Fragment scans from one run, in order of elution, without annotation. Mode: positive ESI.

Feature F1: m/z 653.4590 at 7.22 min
MZ = [653.458,327.232,145.100,131.085,169.101,133.101,159.117,147.116,171.117,143.086,183.117,119.085,173.132,157.101,117.069,197.132,129.070,121.101,199.149,155.085,187.149,141.070,185.132,135.117,245.153,161.133,211.148,181.101,213.163,105.069,231.137,233.153,209.133,225.163,227.180,195.117]
rel = [100,22,21,21,20,20,19,19,19,19,16,16,15,15,14,14,14,12,12,12,12,12,11,11,11,11,11,11,10,10,10,9,9,9,9,9]

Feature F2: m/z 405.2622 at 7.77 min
MZ = [405.262,307.189,184.073,127.031,89.060,193.121,239.144,133.087,308.194,289.179]
rel = [100,14,6,4,4,3,3,2,2,2]

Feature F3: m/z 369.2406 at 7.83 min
MZ = [309.281,369.242,310.283,311.286,367.285,109.102,149.136,223.050]
rel = [100,27,25,5,5,3,2,2]

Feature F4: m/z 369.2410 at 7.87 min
MZ = [309.279,367.281,310.283,311.286,106.048]
rel = [100,35,26,3,2]

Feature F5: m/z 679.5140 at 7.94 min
MZ = [351.251,352.255,348.243,348.745,230.136,353.258]
rel = [100,21,14,6,2,2]

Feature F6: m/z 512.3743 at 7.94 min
MZ = [348.242,311.190,329.199,348.746,230.135,223.047,184.075,149.011,193.116,349.245,312.198,341.308,167.020,385.222,330.202,293.177,311.255,239.141,135.120,112.030,121.034,237.222,131.000,367.220,509.348,121.101]
rel = [100,58,52,37,33,33,27,17,14,13,12,12,10,10,9,8,8,8,7,7,7,7,6,5,5,5]

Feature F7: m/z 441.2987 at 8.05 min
MZ = [441.298,441.222]
rel = [100,2]

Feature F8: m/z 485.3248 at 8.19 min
MZ = [485.326,184.074]
rel = [100,8]

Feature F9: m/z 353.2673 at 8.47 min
MZ = [353.268,149.012,331.218,313.208,93.021,223.045,167.029,332.220,295.195]
rel = [100,12,8,7,6,6,6,5,5]

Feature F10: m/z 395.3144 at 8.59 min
MZ = [395.314,337.313,86.098,132.101,184.073]
rel = [100,11,8,5,4]

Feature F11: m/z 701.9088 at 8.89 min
MZ = [264.269,204.086,186.076,184.075,138.054,492.478,168.065,265.274,126.053,282.280,144.065,493.485,381.298,382.304,205.088,252.268,462.470,474.464,699.448,699.410,187.080,127.059,339.287,84.045,383.315,655.538,494.486,476.481,127.041]
rel = [100,58,37,34,31,23,22,21,19,18,15,9,9,8,8,6,6,5,5,4,4,4,4,3,3,3,3,3,3]

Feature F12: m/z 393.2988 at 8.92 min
MZ = [393.299,189.004,174.991,116.974,173.012,185.011,177.005,193.123,158.996,157.019,145.016,199.026,331.179,191.001,176.991,209.090,349.186,140.987,181.048,203.019,187.026,367.205,183.025,199.001,184.987,313.163]
rel = [100,22,14,11,9,8,8,7,7,7,6,6,6,6,5,5,5,4,4,4,4,4,4,4,3,3]

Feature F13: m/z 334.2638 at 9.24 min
MZ = [184.074,274.253,125.000,185.082,105.070,131.082,228.231,275.262,86.097]
rel = [100,26,15,7,6,5,5,4,4]

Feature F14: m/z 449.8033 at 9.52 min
MZ = [184.074,124.999,333.278,331.266,185.077,179.145,131.085,145.099,447.386,143.087,389.304,387.289,123.080,155.085,447.265,448.283,91.055]
rel = [100,13,11,11,7,6,6,4,3,3,3,3,3,3,3,2,2]

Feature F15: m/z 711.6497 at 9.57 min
MZ = [184.074,185.078,186.076,709.509,125.003,708.577,708.515]
rel = [100,17,3,3,3,2,2]

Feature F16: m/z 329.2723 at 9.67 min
MZ = [184.074,264.268,125.000,327.344,285.301,265.273,326.348,185.075,228.231,284.295]
rel = [100,54,34,17,10,8,6,6,6,6]

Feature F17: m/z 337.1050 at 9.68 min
MZ = [184.074,264.269,125.000,265.272,86.096,185.077,228.233,98.985,96.081]
rel = [100,81,19,16,5,5,3,2,2]

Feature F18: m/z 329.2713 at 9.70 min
MZ = [184.074,264.270,125.000,265.273,86.097,327.346,185.077,82.064,228.233,266.277]
rel = [100,67,21,15,8,8,6,4,4,2]

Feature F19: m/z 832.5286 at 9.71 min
MZ = [773.455,832.530,649.462,184.074,774.458,650.467,146.982,775.460,627.484,185.078,628.483,651.470,86.098,186.081,105.070,131.087,776.464,512.513,494.494,119.085,91.055,697.531,164.995,79.055,125.000,93.070]
rel = [100,86,70,59,52,31,29,16,13,8,7,7,7,5,3,3,3,2,2,2,2,2,2,2,2,2]

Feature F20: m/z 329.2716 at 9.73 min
MZ = [184.073,264.270,125.000,265.273,185.078,86.097,82.066,228.232,98.985]
rel = [100,61,24,11,7,6,4,4,4]

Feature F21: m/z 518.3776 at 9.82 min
MZ = [184.072,361.192,417.260,474.316,473.320,306.127,305.134,362.199,418.250]
rel = [100,92,36,27,26,24,21,20,18]

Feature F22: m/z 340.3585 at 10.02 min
MZ = [340.358,338.344,88.075,184.074,264.269,124.997,265.277,86.098,270.316,338.282,82.067,85.100]
rel = [100,15,13,8,5,1,1,1,1,1,1,1]

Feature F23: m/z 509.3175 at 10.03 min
MZ = [509.321,507.322,184.071,270.316]
rel = [100,7,6,6]

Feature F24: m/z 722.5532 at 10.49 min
MZ = [184.074,722.556,581.495,582.499,719.509,385.275,185.076,583.507,97.100,328.263,720.593,720.519,720.006,105.070,359.256,83.088,279.266,585.506,125.001]
rel = [100,72,61,37,10,7,7,7,6,6,5,5,4,4,3,3,3,3,3]

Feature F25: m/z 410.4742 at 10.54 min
MZ = [410.472,184.073,186.222,124.998,242.285]
rel = [100,11,2,1,1]

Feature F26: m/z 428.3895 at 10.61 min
MZ = [165.091,205.121,191.107,177.092,428.389,163.114,219.140,176.108,135.079,149.095,166.095,247.170,233.157,187.113,184.074,133.099,85.100,137.059,145.103,139.075,109.103,158.096,151.076,159.116,140.986,147.116]
rel = [100,27,25,24,19,18,14,9,9,9,8,7,6,6,6,5,5,5,5,5,5,5,5,5,4,4]

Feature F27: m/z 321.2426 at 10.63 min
MZ = [151.111,321.243,107.083,123.081,133.102,135.079,119.084,179.146,303.238,149.098]
rel = [100,65,18,16,14,14,12,12,11,11]

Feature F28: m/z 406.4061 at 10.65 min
MZ = [406.402,320.332,332.333,404.392,154.124,322.306,137.120,264.270,296.295,321.340,135.107,336.327]
rel = [100,37,22,21,20,11,11,10,10,10,7,7]

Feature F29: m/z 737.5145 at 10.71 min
MZ = [597.486,737.516,184.074,313.273,598.490,385.273,735.464,599.495,145.101,734.521,93.069,359.260,239.237,331.266,117.071,597.391,552.478,147.119,185.078,328.263,735.558]
rel = [100,88,69,39,28,26,18,10,6,6,6,6,6,5,5,5,5,5,5,4,4]

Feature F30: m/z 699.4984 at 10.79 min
MZ = [699.498,696.530,184.073]
rel = [100,2,1]

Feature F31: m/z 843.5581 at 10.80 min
MZ = [843.557,184.074,699.533,700.542,821.065,200.123,475.291,417.244,649.412,533.336,707.456,591.379,820.561,709.484,765.509,701.545,841.069,157.121,703.535,87.046,823.537,476.279,534.341,656.476,589.356,766.450]
rel = [100,7,7,4,3,3,3,3,2,2,2,2,2,2,2,2,2,2,1,1,1,1,1,1,1,1]

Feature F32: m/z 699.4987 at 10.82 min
MZ = [699.498,696.525,184.072,697.535,697.486,372.268,697.419,379.287]
rel = [100,4,4,2,1,1,1,1]

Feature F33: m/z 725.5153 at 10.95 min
MZ = [725.513,184.072,722.542,723.495,278.281,385.279]
rel = [100,5,2,2,1,1]

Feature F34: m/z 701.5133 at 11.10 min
MZ = [701.514,635.466,371.259,698.957,698.537,698.445,699.412,351.234,184.073,636.458,699.969,699.546,349.272,105.068]
rel = [100,3,3,2,2,2,1,1,1,1,1,1,1,1]

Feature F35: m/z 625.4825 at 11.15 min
MZ = [622.030,625.482,623.033,540.007,477.989,558.017,623.380,475.989,393.972,541.006,455.988,413.980]
rel = [100,61,25,13,5,5,4,3,2,2,2,2]

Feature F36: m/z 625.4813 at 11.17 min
MZ = [622.031,625.482,623.034,540.008,477.993,558.019,623.378,393.972,475.997,541.009,415.970,455.990,413.980]
rel = [100,41,26,12,5,5,4,3,3,3,3,2,2]

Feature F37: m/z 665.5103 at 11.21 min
MZ = [665.513,663.497,662.487,184.073,331.273]
rel = [100,7,2,2,1]

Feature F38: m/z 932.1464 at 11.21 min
MZ = [932.148,930.623,447.291,175.132,115.075,621.429,796.558,233.175,679.460,389.252,853.591]
rel = [100,28,3,2,2,1,1,1,1,1,1]

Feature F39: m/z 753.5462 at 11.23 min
MZ = [753.544,184.073,611.500,687.503]
rel = [100,3,1,1]

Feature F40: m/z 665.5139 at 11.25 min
MZ = [665.513,663.501,184.077]
rel = [100,1,1]

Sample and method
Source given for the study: food metagenome
Mass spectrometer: maXis
Preparation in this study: Food samples extracted following Global FoodOmics protocol; analysed by untargeted LC-MS/MS on a maXis qTOF instrument; injection volume and dilution vary.
Material: silversides 12
Method: dilution 1x
Dataset: GFOP - subsets - Qemistree
Keywords: food, global foodomics
MassIVE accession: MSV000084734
